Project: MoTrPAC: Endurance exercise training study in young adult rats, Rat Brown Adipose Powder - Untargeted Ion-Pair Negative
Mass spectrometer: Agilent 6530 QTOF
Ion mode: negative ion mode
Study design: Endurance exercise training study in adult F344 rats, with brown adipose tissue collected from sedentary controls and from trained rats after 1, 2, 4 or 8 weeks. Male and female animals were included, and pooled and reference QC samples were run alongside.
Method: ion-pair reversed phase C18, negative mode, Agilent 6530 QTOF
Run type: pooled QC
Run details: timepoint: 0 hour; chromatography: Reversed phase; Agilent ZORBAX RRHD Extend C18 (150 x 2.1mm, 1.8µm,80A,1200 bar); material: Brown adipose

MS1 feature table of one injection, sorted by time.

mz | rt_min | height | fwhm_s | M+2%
958.990 | 14.39 | 2.2e3 | 26 | -
567.296 | 14.40 | 5.2e3 | 6 | -
1074.003 | 14.40 | 3.6e3 | 34 | -
1066.005 | 14.40 | 3.3e3 | 37 | -
1030.002 | 14.40 | 3.2e3 | 28 | -
1028.000 | 14.40 | 3.0e3 | 32 | -
1164.011 | 14.40 | 3.0e3 | 38 | -
1012.001 | 14.40 | 2.9e3 | 42 | -
977.994 | 14.40 | 2.8e3 | 31 | -
997.999 | 14.40 | 2.7e3 | 27 | -
971.998 | 14.40 | 2.6e3 | 37 | 93
1060.996 | 14.40 | 2.4e3 | 15 | -
959.995 | 14.40 | 2.2e3 | 35 | -
440.144 | 14.42 | 3.8e3 | 5 | -
1148.014 | 14.42 | 3.5e3 | 20 | -
985.994 | 14.42 | 3.4e3 | 15 | -
1080.003 | 14.42 | 3.3e3 | 37 | -
1180.030 | 14.42 | 3.3e3 | 6 | -
1194.027 | 14.42 | 3.2e3 | 10 | -
1184.012 | 14.42 | 3.0e3 | 40 | -
1022.003 | 14.42 | 2.8e3 | 38 | -
1032.014 | 14.42 | 2.7e3 | 7 | -
1167.012 | 14.42 | 2.5e3 | 14 | -
1011.002 | 14.42 | 2.2e3 | 8 | -
503.297 | 14.44 | 8.6e3 | 5 | -
309.141 | 14.44 | 5.4e3 | 12 | -
1198.021 | 14.44 | 3.5e3 | 18 | -
1168.012 | 14.44 | 3.3e3 | 40 | -
1106.007 | 14.44 | 3.2e3 | 32 | -
1136.009 | 14.44 | 3.1e3 | 40 | -
1140.019 | 14.44 | 3.0e3 | 8 | -
1070.004 | 14.44 | 2.9e3 | 40 | -
991.999 | 14.44 | 2.9e3 | 26 | -
1034.003 | 14.44 | 2.8e3 | 38 | -
1025.995 | 14.44 | 2.8e3 | 17 | -
1186.024 | 14.44 | 2.8e3 | 6 | -
1129.009 | 14.44 | 2.6e3 | 18 | -
937.999 | 14.44 | 2.3e3 | 8 | -
963.994 | 14.44 | 2.3e3 | 34 | 108
806.987 | 14.45 | 1.2e4 | 10 | 19
891.965 | 14.45 | 9.0e3 | 10 | -
503.362 | 14.45 | 8.3e3 | 5 | -
787.220 | 14.45 | 8.1e3 | 8 | -
976.945 | 14.45 | 7.8e3 | 9 | -
617.272 | 14.45 | 6.9e3 | 7 | 23
702.246 | 14.45 | 6.8e3 | 8 | -
1061.916 | 14.45 | 6.8e3 | 10 | -
957.170 | 14.45 | 6.5e3 | 8 | -
872.194 | 14.45 | 6.4e3 | 8 | -
948.238 | 14.45 | 5.2e3 | 7 | -
595.290 | 14.45 | 4.5e3 | 7 | -
1098.002 | 14.45 | 3.3e3 | 33 | -
1188.010 | 14.45 | 3.2e3 | 33 | -
1182.009 | 14.45 | 3.0e3 | 34 | -
556.263 | 14.45 | 2.4e3 | 11 | -
1014.003 | 14.45 | 2.4e3 | 21 | -
648.312 | 14.45 | 2.3e3 | 5 | -
945.993 | 14.45 | 2.3e3 | 33 | -
1042.141 | 14.47 | 5.7e3 | 8 | 28
1146.886 | 14.47 | 5.1e3 | 10 | -
1127.121 | 14.47 | 4.8e3 | 6 | -
354.213 | 14.47 | 4.3e3 | 7 | -
379.142 | 14.47 | 4.2e3 | 8 | -
300.144 | 14.47 | 3.8e3 | 8 | -
1138.008 | 14.47 | 3.3e3 | 40 | -
1052.002 | 14.47 | 3.3e3 | 36 | -
1058.013 | 14.47 | 3.1e3 | 9 | -
1094.018 | 14.47 | 3.0e3 | 7 | -
1031.997 | 14.47 | 2.7e3 | 15 | -
988.000 | 14.47 | 2.7e3 | 42 | -
1005.004 | 14.47 | 2.3e3 | 13 | -
794.921 | 14.50 | 6.5e3 | 5 | -
389.293 | 14.50 | 6.1e3 | 40 | -
494.278 | 14.50 | 4.8e3 | 19 | -
472.323 | 14.50 | 4.7e3 | 8 | -
494.315 | 14.50 | 3.6e3 | 25 | -
1104.008 | 14.50 | 3.2e3 | 35 | -
1044.003 | 14.50 | 2.9e3 | 41 | -
1048.001 | 14.50 | 2.8e3 | 14 | -
1001.996 | 14.50 | 2.8e3 | 34 | -
993.995 | 14.52 | 2.6e3 | 14 | -
868.032 | 14.52 | 2.5e3 | 11 | -
1181.002 | 14.52 | 2.3e3 | 17 | -
283.254 | 14.52 | 2.2e3 | 9 | -
388.232 | 14.54 | 9.9e3 | 5 | -
1044.295 | 14.54 | 6.5e3 | 7 | -
291.187 | 14.54 | 3.0e3 | 5 | -
501.302 | 14.54 | 2.9e3 | 4 | -
1018.001 | 14.54 | 2.5e3 | 36 | -
1178.004 | 14.54 | 2.5e3 | 13 | -
468.268 | 14.54 | 2.4e3 | 13 | -
586.284 | 14.55 | 6.7e3 | 4 | -
564.295 | 14.55 | 6.4e3 | 6 | -
996.711 | 14.55 | 5.5e3 | 11 | -
1166.657 | 14.55 | 4.7e3 | 6 | -
496.296 | 14.55 | 4.5e3 | 9 | -
295.219 | 14.55 | 3.8e3 | 8 | -
953.010 | 14.55 | 3.1e3 | 12 | -
581.314 | 14.57 | 5.2e3 | 5 | -
611.360 | 14.57 | 5.1e3 | 10 | -
974.258 | 14.57 | 2.8e3 | 10 | -
1142.000 | 14.57 | 2.7e3 | 8 | -
683.236 | 14.59 | 8.7e3 | 5 | -
529.315 | 14.59 | 8.1e3 | 5 | -
768.210 | 14.59 | 6.3e3 | 5 | -
809.574 | 14.59 | 5.4e3 | 22 | -
283.229 | 14.59 | 4.5e3 | 6 | -
489.349 | 14.59 | 4.1e3 | 12 | -
1160.912 | 14.59 | 3.7e3 | 10 | -
853.185 | 14.59 | 3.7e3 | 4 | -
570.313 | 14.59 | 2.3e3 | 11 | -
1108.098 | 14.59 | 2.3e3 | 6 | -
280.153 | 14.60 | 4.3e3 | 19 | -
592.310 | 14.60 | 2.7e3 | 5 | -
505.330 | 14.62 | 8.8e3 | 4 | -
905.986 | 14.62 | 8.5e3 | 13 | 27
518.254 | 14.62 | 6.7e3 | 4 | -
567.088 | 14.62 | 6.0e3 | 8 | -
990.962 | 14.62 | 5.7e3 | 11 | -
497.282 | 14.62 | 5.1e3 | 4 | -
323.159 | 14.62 | 4.5e3 | 7 | -
688.201 | 14.62 | 3.1e3 | 4 | -
631.295 | 14.62 | 2.5e3 | 10 | -
745.445 | 14.64 | 7.1e3 | 6 | -
227.195 | 14.64 | 5.8e3 | 6 | -
652.064 | 14.64 | 4.7e3 | 10 | -
543.351 | 14.64 | 4.4e3 | 5 | -
1155.156 | 14.64 | 4.2e3 | 7 | -
754.498 | 14.64 | 3.7e3 | 5 | -
527.310 | 14.64 | 3.5e3 | 6 | -
767.426 | 14.64 | 3.1e3 | 5 | -
374.153 | 14.64 | 2.8e3 | 7 | -
732.283 | 14.64 | 2.7e3 | 8 | -
402.281 | 14.64 | 2.4e3 | 40 | -
570.302 | 14.64 | 2.4e3 | 4 | -
902.237 | 14.64 | 2.3e3 | 6 | -
297.236 | 14.64 | 2.2e3 | 10 | -
808.573 | 14.65 | 8.0e3 | 17 | -
314.161 | 14.65 | 7.8e3 | 9 | -
557.411 | 14.65 | 7.3e3 | 5 | -
398.135 | 14.65 | 6.1e3 | 9 | -
986.214 | 14.65 | 3.6e3 | 8 | -
293.171 | 14.65 | 3.3e3 | 7 | -
612.366 | 14.65 | 2.7e3 | 8 | -
393.162 | 14.67 | 9.0e3 | 8 | -
323.163 | 14.67 | 8.1e3 | 6 | -
810.576 | 14.67 | 2.6e3 | 15 | -
624.331 | 14.69 | 7.5e3 | 8 | 16
824.533 | 14.69 | 6.7e3 | 8 | 24
423.219 | 14.69 | 6.6e3 | 4 | -
506.192 | 14.69 | 5.9e3 | 4 | -
734.394 | 14.69 | 4.4e3 | 5 | -
1071.185 | 14.69 | 2.8e3 | 7 | -
822.020 | 14.69 | 2.8e3 | 4 | -
143.987 | 14.69 | 2.4e3 | 13 | -
1000.283 | 14.70 | 5.4e3 | 4 | -
752.478 | 14.70 | 3.7e3 | 4 | -
475.330 | 14.70 | 3.3e3 | 8 | -
817.264 | 14.70 | 3.2e3 | 4 | -
730.604 | 14.70 | 3.1e3 | 4 | -
565.315 | 14.70 | 2.6e3 | 14 | -
498.254 | 14.70 | 2.6e3 | 4 | -
1065.437 | 14.70 | 2.2e3 | 6 | -
981.000 | 14.72 | 3.4e3 | 4 | -
556.284 | 14.72 | 2.2e3 | 10 | -
522.303 | 14.77 | 1.0e4 | 6 | -
401.899 | 14.77 | 5.8e3 | 12 | -
741.809 | 14.77 | 5.2e3 | 6 | -
656.832 | 14.77 | 4.9e3 | 7 | -
894.946 | 14.77 | 4.9e3 | 5 | -
826.786 | 14.77 | 4.3e3 | 6 | -
911.765 | 14.77 | 3.7e3 | 8 | -
489.365 | 14.77 | 3.3e3 | 12 | -
981.020 | 14.77 | 3.2e3 | 27 | -
1081.718 | 14.77 | 2.5e3 | 8 | -
497.315 | 14.77 | 2.5e3 | 12 | -
544.280 | 14.79 | 1.0e4 | 8 | -
765.244 | 14.79 | 5.9e3 | 5 | -
653.246 | 14.79 | 4.9e3 | 7 | -
253.216 | 14.79 | 3.1e3 | 6 | -
434.235 | 14.80 | 6.2e3 | 5 | -
557.428 | 14.84 | 5.1e3 | 6 | -
666.097 | 14.84 | 3.2e3 | 13 | -
685.274 | 14.84 | 2.8e3 | 7 | -
570.332 | 14.84 | 2.7e3 | 7 | -
829.297 | 14.84 | 2.5e3 | 9 | -
663.294 | 14.85 | 1.1e4 | 5 | -
531.274 | 14.85 | 8.8e3 | 7 | -
670.234 | 14.85 | 8.2e3 | 4 | -
552.333 | 14.85 | 8.0e3 | 8 | -
775.275 | 14.85 | 6.4e3 | 4 | -
411.241 | 14.85 | 5.4e3 | 5 | -
496.143 | 14.85 | 4.7e3 | 11 | -
860.253 | 14.85 | 4.6e3 | 4 | -
840.189 | 14.85 | 3.8e3 | 4 | -
471.215 | 14.85 | 3.7e3 | 4 | -
561.358 | 14.85 | 3.4e3 | 32 | -
132.924 | 14.85 | 3.1e3 | 15 | -
933.431 | 14.85 | 3.1e3 | 4 | -
640.285 | 14.85 | 2.8e3 | 4 | -
